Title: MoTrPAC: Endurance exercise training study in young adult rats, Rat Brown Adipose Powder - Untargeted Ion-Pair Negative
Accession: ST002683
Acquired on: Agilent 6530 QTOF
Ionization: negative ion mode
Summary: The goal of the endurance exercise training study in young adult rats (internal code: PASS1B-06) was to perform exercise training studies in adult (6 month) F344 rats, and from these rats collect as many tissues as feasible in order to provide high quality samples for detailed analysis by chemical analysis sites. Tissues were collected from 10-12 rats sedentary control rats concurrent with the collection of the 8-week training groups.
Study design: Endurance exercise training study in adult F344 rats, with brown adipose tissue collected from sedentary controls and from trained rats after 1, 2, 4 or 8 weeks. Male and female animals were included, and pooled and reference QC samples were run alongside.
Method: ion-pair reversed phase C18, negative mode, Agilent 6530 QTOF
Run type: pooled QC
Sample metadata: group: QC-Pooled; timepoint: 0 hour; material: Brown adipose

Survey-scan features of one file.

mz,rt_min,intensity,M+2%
420.198,15.48,3.3e3,-
315.233,15.48,2.5e3,-
457.401,15.48,2.3e3,-
607.493,15.50,4.1e3,-
655.474,15.50,3.4e3,-
677.457,15.50,2.9e3,-
494.215,15.50,2.2e3,-
1120.667,15.51,3.8e3,-
444.308,15.51,2.1e3,-
1109.185,15.53,9.5e3,13
439.274,15.53,4.4e3,-
1094.654,15.53,3.8e3,-
411.299,15.53,3.5e3,-
766.301,15.53,2.6e3,-
1179.629,15.53,2.6e3,-
455.312,15.53,2.3e3,-
241.217,15.55,8.2e3,-
1194.161,15.55,6.2e3,12
1058.593,15.55,3.8e3,-
576.357,15.55,3.1e3,-
499.278,15.55,2.1e3,-
691.216,15.56,6.8e3,-
606.239,15.56,6.1e3,-
776.193,15.56,4.4e3,-
743.447,15.56,3.8e3,-
483.300,15.56,3.3e3,-
518.287,15.56,3.2e3,-
946.149,15.56,2.9e3,-
925.538,15.56,2.3e3,-
538.350,15.58,7.2e3,-
861.171,15.58,4.0e3,-
798.565,15.58,3.3e3,-
824.588,15.58,2.7e3,-
623.416,15.60,8.8e3,-
470.214,15.60,6.5e3,-
504.310,15.60,4.7e3,-
467.240,15.60,4.1e3,-
485.145,15.60,3.8e3,-
711.283,15.60,2.6e3,-
487.140,15.60,2.3e3,-
796.259,15.60,2.2e3,-
626.309,15.60,2.1e3,-
609.351,15.61,8.6e3,-
737.489,15.61,5.1e3,-
466.296,15.61,5.0e3,-
558.260,15.61,3.9e3,-
1056.148,15.61,3.8e3,-
606.377,15.61,3.5e3,-
464.296,15.61,2.5e3,-
358.297,15.61,2.0e3,-
801.216,15.63,8.1e3,16
886.193,15.63,5.5e3,16
971.170,15.63,4.7e3,-
546.285,15.63,4.1e3,-
594.344,15.63,2.6e3,-
1141.126,15.63,2.4e3,-
393.269,15.63,2.1e3,-
547.278,15.65,7.0e3,-
605.455,15.65,6.7e3,-
560.224,15.65,5.7e3,-
730.180,15.65,5.5e3,-
645.201,15.65,5.4e3,-
656.315,15.65,4.8e3,-
815.157,15.65,3.8e3,-
900.134,15.65,3.0e3,-
741.292,15.65,2.7e3,-
985.112,15.65,2.6e3,-
1081.202,15.65,2.5e3,-
788.581,15.66,7.4e3,-
826.270,15.66,4.8e3,-
911.246,15.66,3.5e3,-
996.226,15.66,2.9e3,-
1057.145,15.66,2.2e3,-
666.433,15.68,9.7e3,-
443.239,15.68,9.0e3,-
883.678,15.68,8.2e3,-
461.145,15.68,8.1e3,42
299.259,15.68,6.7e3,-
609.527,15.68,4.6e3,-
642.364,15.68,4.1e3,-
437.313,15.68,3.9e3,-
774.565,15.68,3.9e3,-
680.297,15.68,3.5e3,-
531.192,15.68,3.1e3,-
972.168,15.68,2.6e3,-
748.437,15.68,2.6e3,-
528.219,15.68,2.5e3,-
678.390,15.68,2.2e3,-
800.580,15.68,2.2e3,-
486.876,15.70,9.8e3,-
449.189,15.70,7.2e3,-
1038.019,15.70,3.0e3,-
567.344,15.70,2.3e3,-
458.170,15.70,2.2e3,-
401.899,15.71,8.3e3,-
416.284,15.71,7.4e3,-
433.292,15.71,5.8e3,-
868.064,15.71,2.6e3,-
736.056,15.71,2.2e3,-
508.307,15.73,4.0e3,-
370.297,15.73,3.9e3,-
631.472,15.75,4.0e3,-
820.220,15.75,3.7e3,-
802.598,15.75,3.0e3,-
387.287,15.75,2.3e3,-
414.226,15.76,1.0e4,-
543.342,15.76,8.1e3,-
565.288,15.76,7.7e3,-
411.252,15.76,7.3e3,-
650.265,15.76,4.3e3,-
735.243,15.76,3.9e3,-
384.312,15.76,3.4e3,-
540.367,15.76,3.4e3,-
905.198,15.76,2.7e3,-
990.176,15.76,2.3e3,-
450.299,15.76,2.1e3,-
852.612,15.78,5.4e3,-
706.311,15.78,4.6e3,-
409.267,15.78,2.0e3,-
1108.715,15.80,6.3e3,18
667.357,15.80,5.9e3,-
1193.691,15.80,4.9e3,-
664.383,15.80,4.8e3,-
465.298,15.80,3.1e3,-
834.531,15.80,2.3e3,-
522.320,15.80,2.2e3,-
1180.195,15.81,7.4e3,16
352.209,15.81,2.5e3,-
1051.514,15.81,2.3e3,-
231.944,15.83,4.6e3,-
472.245,15.83,2.5e3,-
495.301,15.83,2.1e3,-
447.308,15.83,2.0e3,-
952.401,15.85,8.3e3,23
911.764,15.86,9.9e3,-
569.358,15.86,4.3e3,-
566.101,15.86,2.3e3,-
580.117,15.86,2.0e3,-
821.034,15.86,2.0e3,-
996.742,15.88,9.4e3,9
1081.719,15.88,8.2e3,14
1166.695,15.88,6.7e3,16
602.348,15.88,3.2e3,-
1122.996,15.88,2.7e3,-
953.041,15.88,2.5e3,-
481.124,15.88,2.4e3,-
610.371,15.88,2.2e3,-
570.348,15.88,2.0e3,-
316.921,15.90,5.1e3,-
715.416,15.90,4.3e3,-
755.446,15.90,2.5e3,-
651.078,15.90,2.4e3,-
450.299,15.90,2.4e3,-
250.145,15.91,3.2e3,-
1169.174,15.91,2.9e3,-
491.322,15.91,2.8e3,-
403.285,15.91,2.2e3,-
744.286,15.93,8.2e3,-
829.266,15.93,6.2e3,-
390.227,15.93,6.1e3,-
914.242,15.93,4.9e3,-
999.220,15.93,4.6e3,-
1084.196,15.93,3.7e3,-
489.356,15.93,3.7e3,-
1054.350,15.93,3.6e3,27
571.355,15.93,2.5e3,-
905.197,15.95,9.2e3,-
486.380,15.95,6.2e3,-
990.176,15.95,6.0e3,-
387.251,15.95,5.4e3,-
1160.130,15.95,4.3e3,-
1075.153,15.95,4.3e3,-
970.669,15.95,4.1e3,-
1068.586,15.95,2.1e3,-
961.626,15.96,7.4e3,-
644.318,15.96,2.3e3,-
1097.695,15.96,2.3e3,-
457.327,15.96,2.1e3,-
437.268,15.98,6.2e3,-
1173.627,15.98,5.9e3,-
828.612,15.98,4.4e3,-
543.306,15.98,4.2e3,-
1075.712,15.98,4.1e3,29
500.263,15.98,3.6e3,-
647.292,15.98,2.1e3,-
562.355,15.99,4.6e3,-
835.547,15.99,4.3e3,-
834.531,15.99,3.8e3,-
746.383,15.99,2.7e3,-
848.548,15.99,2.6e3,-
568.362,16.01,7.6e3,-
1190.718,16.01,6.9e3,25
749.358,16.01,4.7e3,-
752.333,16.01,4.2e3,-
558.330,16.01,3.8e3,43
1187.743,16.01,3.1e3,30
611.525,16.03,6.3e3,-
355.265,16.03,5.3e3,-
143.992,16.03,3.9e3,-
578.365,16.03,2.1e3,-
391.252,16.04,2.4e3,-
293.249,16.04,2.2e3,-
419.241,16.08,9.9e3,-
615.458,16.08,9.0e3,-
506.326,16.08,5.9e3,-
618.434,16.08,5.2e3,-
1056.817,16.08,4.0e3,-
948.552,16.08,3.4e3,-
945.576,16.08,3.1e3,-
504.217,16.08,3.1e3,-
811.677,16.09,4.7e3,-
425.188,16.09,4.4e3,-
507.191,16.09,2.1e3,-
611.368,16.11,7.1e3,-
437.144,16.11,7.0e3,44
549.343,16.11,3.7e3,-
608.394,16.11,3.1e3,-
612.354,16.13,3.3e3,-
1051.516,16.14,2.1e3,-
537.490,16.16,8.6e3,10
559.471,16.16,6.6e3,-
669.461,16.18,3.1e3,-
416.242,16.19,8.7e3,-
854.627,16.19,4.0e3,-
536.181,16.19,2.7e3,-
889.723,16.21,7.8e3,23
413.268,16.21,6.7e3,-
611.544,16.21,5.0e3,-
889.589,16.21,3.9e3,-
886.611,16.21,3.7e3,23
752.467,16.21,3.6e3,-
533.207,16.21,3.2e3,-
749.493,16.21,3.2e3,-
732.453,16.21,3.1e3,-
717.504,16.21,3.0e3,-
381.174,16.21,2.6e3,-
939.739,16.21,2.5e3,-
527.258,16.21,2.5e3,-
279.515,16.21,2.4e3,-
720.479,16.21,2.2e3,-
451.204,16.23,9.1e3,-
463.160,16.23,9.0e3,50
530.233,16.23,3.7e3,-
971.725,16.23,2.4e3,-
682.421,16.23,2.2e3,57
132.924,16.23,2.1e3,-
494.326,16.24,2.8e3,-
460.186,16.24,2.0e3,-
596.390,16.26,4.5e3,-
313.170,16.26,2.3e3,-
600.371,16.28,3.5e3,-
549.292,16.29,7.0e3,-
634.270,16.29,5.4e3,-
974.180,16.29,2.5e3,-
578.350,16.31,5.1e3,-
719.249,16.31,4.1e3,-
804.225,16.31,3.9e3,-
889.203,16.31,2.9e3,-
1059.158,16.31,2.2e3,-
373.296,16.33,2.6e3,-
439.329,16.34,3.5e3,-
569.357,16.34,2.9e3,-
580.117,16.34,2.3e3,-
351.253,16.34,2.2e3,-
418.300,16.36,2.9e3,-
354.226,16.36,2.7e3,-
352.246,16.36,2.4e3,-
708.329,16.39,3.0e3,-
445.368,16.41,5.7e3,-
492.319,16.41,3.9e3,-
604.364,16.43,4.9e3,-
762.539,16.43,3.6e3,-
444.315,16.43,3.3e3,-
391.291,16.43,2.6e3,-
596.393,16.44,4.6e3,-
443.248,16.44,3.1e3,-
684.347,16.44,2.6e3,-
854.299,16.44,2.6e3,-
821.034,16.44,2.1e3,-
392.242,16.46,7.0e3,-
389.267,16.46,6.6e3,-
467.288,16.46,3.9e3,23
386.328,16.46,3.7e3,-
399.323,16.48,2.1e3,-
867.538,16.49,3.9e3,-
357.280,16.51,3.0e3,-
351.252,16.53,3.8e3,-
354.227,16.53,3.2e3,-
417.323,16.54,2.2e3,-
494.327,16.56,2.6e3,-
772.513,16.58,2.3e3,-
493.328,16.59,2.7e3,-
748.484,16.59,2.7e3,-
852.543,16.61,3.4e3,-
571.372,16.61,3.0e3,-
848.562,16.61,2.9e3,-
568.396,16.61,2.1e3,-
877.556,16.63,2.4e3,-
459.334,16.64,4.3e3,-
572.312,16.64,2.8e3,28
847.565,16.73,3.5e3,-
495.302,16.73,2.2e3,-
544.280,16.74,5.9e3,-
415.325,16.78,2.2e3,-
333.280,16.81,6.0e3,-
590.392,16.81,2.3e3,-
891.269,16.83,3.9e3,-
636.337,16.84,8.8e3,12
847.521,16.84,6.8e3,-
721.313,16.84,5.9e3,-
806.291,16.84,5.7e3,-
976.247,16.84,3.2e3,-
848.544,16.84,2.9e3,-
1061.223,16.84,2.4e3,-
1146.201,16.84,2.0e3,-
613.384,16.93,5.3e3,-
610.408,16.93,2.3e3,-
640.371,16.94,9.5e3,15
577.375,16.94,6.9e3,-
484.278,16.94,3.9e3,-
818.584,16.94,2.6e3,-
662.353,16.94,2.3e3,-
876.544,16.98,2.4e3,-
793.536,16.99,3.4e3,-
463.289,17.04,7.9e3,-
359.295,17.04,3.2e3,-
985.831,17.06,1.0e4,22
671.521,17.06,7.0e3,-
674.497,17.06,4.5e3,-
1029.875,17.06,3.4e3,-
983.816,17.06,3.1e3,-
895.770,17.06,2.7e3,-
535.223,17.06,2.4e3,-
532.247,17.06,2.4e3,-
462.200,17.06,2.3e3,-
450.245,17.08,1.0e4,-
447.271,17.08,9.1e3,-
465.177,17.08,7.5e3,42
453.219,17.08,6.1e3,-
613.560,17.08,4.5e3,-
847.528,17.09,7.7e3,-
593.552,17.13,3.7e3,-
615.535,17.14,5.1e3,-
572.313,17.14,3.9e3,-
594.555,17.14,2.4e3,-
619.568,17.16,3.3e3,-
1011.857,17.16,3.2e3,-
476.261,17.16,2.3e3,-
479.235,17.16,2.1e3,-
977.913,17.18,8.8e3,39
641.553,17.18,4.1e3,-
605.407,17.18,2.9e3,-
473.286,17.18,2.1e3,-
668.406,17.19,3.8e3,-
897.491,17.21,2.5e3,-
494.329,17.23,2.6e3,-
383.318,17.23,2.2e3,-
923.506,17.28,1.0e4,24
409.311,17.28,9.2e3,-
446.331,17.28,3.8e3,-
945.491,17.28,2.8e3,-
463.290,17.29,7.5e3,-
606.380,17.29,4.8e3,-
590.446,17.31,9.2e3,10
684.397,17.31,4.3e3,-
857.557,17.31,2.2e3,-
848.529,17.33,4.4e3,-
621.400,17.33,3.1e3,-
477.308,17.34,2.9e3,-
472.346,17.36,5.1e3,-
297.280,17.41,9.0e3,-
